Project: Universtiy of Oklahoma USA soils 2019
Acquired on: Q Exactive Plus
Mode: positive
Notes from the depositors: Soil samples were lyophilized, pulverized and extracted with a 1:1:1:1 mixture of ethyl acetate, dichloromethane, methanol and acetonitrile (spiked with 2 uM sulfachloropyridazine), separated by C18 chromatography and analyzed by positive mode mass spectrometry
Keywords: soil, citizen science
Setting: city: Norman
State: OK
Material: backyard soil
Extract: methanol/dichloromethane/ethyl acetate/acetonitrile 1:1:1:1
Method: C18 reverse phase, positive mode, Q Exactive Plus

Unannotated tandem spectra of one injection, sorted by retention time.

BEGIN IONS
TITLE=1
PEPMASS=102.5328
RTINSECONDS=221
56.9655 100
70.0131 13
79.0184 44
88.0235 22
END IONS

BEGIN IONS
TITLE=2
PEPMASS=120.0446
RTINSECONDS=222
74.0602 6
97.0079 27
102.0914 100
116.0639 5
120.0443 25
END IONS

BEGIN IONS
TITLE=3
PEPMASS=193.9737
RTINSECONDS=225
58.0658 25
107.0493 20
135.0440 100
END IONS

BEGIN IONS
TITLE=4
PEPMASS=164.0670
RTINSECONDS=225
82.0140 20
100.0246 100
117.9660 8
118.0348 26
123.0403 18
140.0298 4
140.9826 11
141.0247 46
END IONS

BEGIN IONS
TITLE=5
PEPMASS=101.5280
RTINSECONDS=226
56.9655 100
70.0131 19
79.0183 54
88.0235 17
END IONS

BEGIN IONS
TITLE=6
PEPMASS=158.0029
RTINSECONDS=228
56.9655 5
78.9975 24
97.0079 67
106.9922 60
120.0236 5
125.0025 100
130.0077 10
148.0186 9
END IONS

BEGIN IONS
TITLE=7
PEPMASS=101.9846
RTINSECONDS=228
56.9655 100
70.0131 15
79.0184 52
88.0235 22
END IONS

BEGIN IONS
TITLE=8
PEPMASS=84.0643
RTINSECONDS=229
56.0502 100
60.9584 4
END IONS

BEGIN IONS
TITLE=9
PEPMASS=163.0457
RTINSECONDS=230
80.9455 18
84.9600 8
98.9558 7
116.9663 28
122.0193 6
138.0339 7
139.9821 59
140.0297 100
163.0456 53
END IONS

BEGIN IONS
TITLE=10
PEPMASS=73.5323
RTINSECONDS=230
52.0143 5
56.0502 100
57.0343 39
END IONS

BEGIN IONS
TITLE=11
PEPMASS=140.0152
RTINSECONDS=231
56.9655 23
74.0969 100
80.9455 5
114.0887 10
116.9652 16
116.9723 6
END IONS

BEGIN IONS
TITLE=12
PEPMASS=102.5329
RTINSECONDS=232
56.9655 100
70.0132 11
79.0183 42
88.0235 16
END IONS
